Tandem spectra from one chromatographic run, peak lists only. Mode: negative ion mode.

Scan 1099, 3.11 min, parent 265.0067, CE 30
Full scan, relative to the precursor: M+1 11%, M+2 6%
[99.072, 1] [100.090, 1] [103.117, 1]
[151.025, 100] [165.791, 1] [191.004, 2]
[207.169, 1] [218.983, 2] [219.001, 13]
[237.011, 7] [238.015, 1]

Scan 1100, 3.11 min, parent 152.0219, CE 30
[108.019, 100] [109.022, 8] [126.030, 7]

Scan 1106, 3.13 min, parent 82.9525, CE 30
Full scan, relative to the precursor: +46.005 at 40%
[66.958, 3] [82.953, 100]

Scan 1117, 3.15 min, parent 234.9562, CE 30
[82.953, 26] [94.055, 1] [99.924, 7]
[125.927, 8] [133.014, 10] [134.022, 20]
[141.922, 1] [151.025, 1] [157.918, 1]
[191.950, 2] [207.945, 3] [208.946, 1]
[234.956, 100]

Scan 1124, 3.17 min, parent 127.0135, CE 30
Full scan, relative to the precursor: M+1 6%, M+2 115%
[51.988, 5] [57.974, 11] [66.007, 6]
[82.028, 47] [83.012, 7] [83.049, 15]
[84.044, 30] [93.115, 6] [127.013, 100]

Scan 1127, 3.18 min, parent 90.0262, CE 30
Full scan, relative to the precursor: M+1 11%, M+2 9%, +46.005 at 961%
[59.012, 23] [60.991, 7] [71.012, 37]
[87.007, 25] [90.026, 100]

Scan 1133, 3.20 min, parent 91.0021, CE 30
[52.963, 97] [65.013, 100]

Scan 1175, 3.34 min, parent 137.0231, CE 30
[66.033, 2] [92.024, 2] [92.049, 3]
[93.033, 100] [93.044, 47] [94.028, 12]
[94.035, 2] [95.023, 2] [99.924, 1]
[108.044, 4] [137.023, 47]

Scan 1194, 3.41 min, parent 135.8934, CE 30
[65.013, 2] [66.008, 1] [92.024, 100]
[92.049, 6] [93.027, 8] [93.033, 36]
[93.044, 13] [99.924, 8] [108.044, 8]
[135.893, 51]

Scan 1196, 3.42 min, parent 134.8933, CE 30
[92.024, 43] [99.924, 2] [107.035, 1]
[134.893, 100]

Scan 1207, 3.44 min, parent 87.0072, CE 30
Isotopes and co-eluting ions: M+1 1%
[59.012, 8] [59.984, 3] [63.919, 2]
[87.007, 100]

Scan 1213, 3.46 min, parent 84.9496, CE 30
[68.954, 2] [84.950, 100]

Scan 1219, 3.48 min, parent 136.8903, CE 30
[63.041, 1] [66.033, 1] [92.024, 1]
[92.049, 3] [93.033, 57] [93.044, 23]
[94.028, 4] [94.036, 1] [95.024, 1]
[99.924, 1] [108.044, 1] [109.002, 1]
[109.028, 1] [109.039, 1] [136.890, 100]

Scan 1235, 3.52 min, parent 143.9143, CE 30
[57.033, 1] [71.012, 3] [74.023, 4]
[83.049, 4] [85.028, 1] [99.043, 1]
[99.924, 100] [100.039, 3] [100.075, 5]
[100.924, 7] [101.059, 3] [102.054, 1]
[115.919, 5] [127.039, 1] [143.914, 19]

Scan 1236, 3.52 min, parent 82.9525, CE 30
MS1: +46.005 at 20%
[66.958, 3] [82.953, 100]

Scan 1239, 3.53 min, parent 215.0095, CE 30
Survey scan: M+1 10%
[54.753, 1] [70.705, 1] [75.215, 1]
[92.671, 2] [97.705, 1] [125.436, 1]
[149.428, 1] [177.902, 14] [178.902, 2]
[215.009, 100]

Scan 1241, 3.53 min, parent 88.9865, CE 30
[59.012, 83] [60.991, 28] [71.012, 100]
[87.007, 70] [88.987, 27]

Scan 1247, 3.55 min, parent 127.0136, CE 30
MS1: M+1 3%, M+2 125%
[77.919, 7] [82.028, 17] [83.049, 28]
[84.044, 42] [85.028, 8] [98.919, 7]
[127.014, 100]

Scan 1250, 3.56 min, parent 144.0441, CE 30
[57.033, 5] [71.012, 2] [74.023, 4]
[83.049, 5] [85.028, 1] [99.043, 1]
[99.080, 2] [99.924, 100] [100.021, 1]
[100.039, 2] [100.075, 5] [100.924, 12]
[101.059, 7] [101.070, 1] [102.054, 2]
[115.920, 6] [127.039, 5] [144.044, 43]

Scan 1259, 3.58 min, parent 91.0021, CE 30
[73.593, 100] [77.412, 96]

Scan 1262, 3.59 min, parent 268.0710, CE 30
[135.030, 100] [136.034, 9]

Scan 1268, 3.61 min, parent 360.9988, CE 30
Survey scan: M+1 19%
[57.090, 2] [62.463, 2] [67.470, 2]
[93.719, 2] [99.488, 2] [116.927, 100]
[117.927, 3] [152.099, 2] [271.513, 2]

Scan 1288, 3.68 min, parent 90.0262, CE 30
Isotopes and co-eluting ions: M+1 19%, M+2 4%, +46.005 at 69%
[59.012, 21] [60.991, 16] [71.012, 32]
[87.007, 9] [90.026, 100]

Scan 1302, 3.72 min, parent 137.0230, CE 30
[66.033, 1] [91.026, 1] [92.049, 4]
[93.033, 100] [93.044, 48] [94.028, 10]
[94.036, 3] [99.924, 2] [108.044, 2]
[110.023, 1] [118.991, 1] [137.023, 42]

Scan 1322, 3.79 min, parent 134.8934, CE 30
[65.013, 1] [92.024, 52] [99.924, 2]
[107.035, 2] [134.893, 100]

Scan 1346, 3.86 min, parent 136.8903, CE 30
[67.058, 1] [92.023, 1] [92.049, 4]
[93.033, 69] [93.044, 30] [94.028, 5]
[94.036, 1] [99.924, 3] [108.044, 3]
[109.039, 1] [136.890, 100]

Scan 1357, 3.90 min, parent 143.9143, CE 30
[57.033, 2] [74.023, 4] [83.048, 3]
[99.043, 1] [99.924, 100] [100.039, 2]
[100.076, 5] [100.925, 7] [101.059, 3]
[102.054, 1] [115.919, 3] [127.039, 1]
[143.914, 18]

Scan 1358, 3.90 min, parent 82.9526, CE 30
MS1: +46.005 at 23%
[66.958, 4] [82.953, 100]

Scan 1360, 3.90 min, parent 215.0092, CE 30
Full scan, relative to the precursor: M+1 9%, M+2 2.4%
[146.865, 1] [177.902, 7] [215.009, 100]

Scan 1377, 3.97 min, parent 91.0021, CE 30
[86.097, 100]

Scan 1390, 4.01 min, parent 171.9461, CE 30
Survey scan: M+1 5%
[74.023, 6] [93.033, 5] [99.924, 34]
[111.080, 18] [115.919, 100] [127.111, 5]
[130.086, 28] [131.081, 6] [143.019, 5]
[154.947, 42] [171.946, 94]

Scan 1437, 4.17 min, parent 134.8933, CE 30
[65.013, 2] [92.024, 67] [93.033, 1]
[99.924, 2] [107.035, 9] [134.893, 100]

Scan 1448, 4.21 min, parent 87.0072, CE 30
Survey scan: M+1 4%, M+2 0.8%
[59.012, 15] [59.984, 4] [87.007, 100]

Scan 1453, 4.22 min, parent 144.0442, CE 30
[71.012, 3] [74.023, 3] [83.048, 3]
[85.028, 1] [99.044, 1] [99.924, 100]
[100.038, 2] [100.075, 4] [100.924, 13]
[101.059, 5] [101.070, 1] [102.054, 1]
[115.919, 4] [127.038, 4] [144.044, 34]

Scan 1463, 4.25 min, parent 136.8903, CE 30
[66.033, 1] [92.023, 1] [92.049, 4]
[93.033, 89] [93.044, 39] [94.028, 6]
[95.023, 2] [99.924, 1] [108.044, 4]
[109.039, 1] [136.890, 100]

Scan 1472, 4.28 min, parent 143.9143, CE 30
[74.023, 3] [99.924, 100] [100.039, 1]
[100.075, 3] [100.924, 9] [101.059, 3]
[102.054, 2] [143.914, 17]

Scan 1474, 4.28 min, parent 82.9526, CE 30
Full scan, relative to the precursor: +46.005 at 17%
[66.958, 4] [82.953, 100]

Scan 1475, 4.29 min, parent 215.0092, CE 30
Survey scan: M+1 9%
[108.075, 2] [177.902, 4] [215.010, 100]

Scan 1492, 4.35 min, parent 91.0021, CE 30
[53.606, 86] [66.452, 80] [71.625, 94]
[82.384, 100]

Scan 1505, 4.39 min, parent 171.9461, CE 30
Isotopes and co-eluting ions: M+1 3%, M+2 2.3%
[61.916, 3] [74.023, 6] [85.028, 4]
[99.924, 32] [111.080, 15] [115.919, 91]
[116.920, 5] [127.038, 4] [127.076, 7]
[130.086, 28] [131.082, 8] [143.019, 6]
[144.045, 5] [144.998, 7] [154.947, 35]
[171.946, 100]

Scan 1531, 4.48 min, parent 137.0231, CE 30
[92.049, 5] [93.033, 100] [93.044, 35]
[94.028, 11] [94.036, 2] [94.047, 1]
[95.024, 2] [100.126, 1] [108.044, 2]
[109.028, 2] [109.039, 1] [110.023, 1]
[123.031, 3] [137.023, 43]

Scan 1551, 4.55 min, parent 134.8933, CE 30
[92.024, 71] [99.924, 2] [107.035, 3]
[134.893, 100]

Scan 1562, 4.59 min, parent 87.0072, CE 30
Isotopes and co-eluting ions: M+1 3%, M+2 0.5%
[59.012, 6] [59.984, 2] [71.069, 2]
[87.007, 100]

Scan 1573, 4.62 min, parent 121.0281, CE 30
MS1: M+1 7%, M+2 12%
[66.033, 1] [92.673, 1] [94.028, 32]
[96.444, 1] [121.028, 100]

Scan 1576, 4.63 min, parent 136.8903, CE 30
[65.997, 2] [66.033, 1] [92.024, 1]
[92.049, 7] [93.033, 96] [93.044, 38]
[94.028, 7] [95.024, 2] [99.924, 2]
[108.044, 5] [109.039, 1] [136.891, 100]

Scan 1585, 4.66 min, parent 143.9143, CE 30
[57.033, 2] [59.012, 1] [74.023, 1]
[83.048, 1] [99.924, 100] [100.076, 4]
[100.925, 8] [101.059, 1] [102.054, 1]
[115.919, 3] [127.039, 1] [143.914, 17]

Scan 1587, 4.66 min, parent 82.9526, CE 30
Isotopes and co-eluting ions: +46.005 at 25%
[66.958, 3] [82.953, 100]

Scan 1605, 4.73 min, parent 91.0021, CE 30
[64.078, 100]

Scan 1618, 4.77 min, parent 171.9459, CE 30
[51.929, 3] [71.012, 3] [74.023, 6]
[85.027, 4] [99.924, 36] [104.957, 3]
[111.080, 5] [115.919, 100] [116.919, 7]
[128.070, 5] [130.086, 25] [131.081, 6]
[143.019, 5] [154.946, 33] [171.946, 99]

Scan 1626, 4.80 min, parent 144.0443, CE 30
[71.012, 1] [74.023, 1] [83.049, 3]
[88.039, 1] [99.924, 100] [100.039, 1]
[100.075, 4] [100.924, 11] [101.059, 4]
[115.919, 3] [127.038, 1] [144.044, 29]

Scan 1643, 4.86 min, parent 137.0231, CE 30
[66.033, 2] [92.049, 4] [93.033, 100]
[93.044, 44] [94.028, 10] [94.036, 3]
[94.048, 1] [95.023, 2] [108.044, 2]
[109.040, 1] [137.023, 48]

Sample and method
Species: Mus musculus
Mass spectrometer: Thermo Q Exactive Orbitrap
Preparation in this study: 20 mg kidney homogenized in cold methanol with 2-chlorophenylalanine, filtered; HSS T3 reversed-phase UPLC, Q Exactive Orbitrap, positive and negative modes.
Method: negative mode
Time: day 21 after surgery
Treatment: sham surgery
Material: kidney
Strain: C57BL/6
Dataset: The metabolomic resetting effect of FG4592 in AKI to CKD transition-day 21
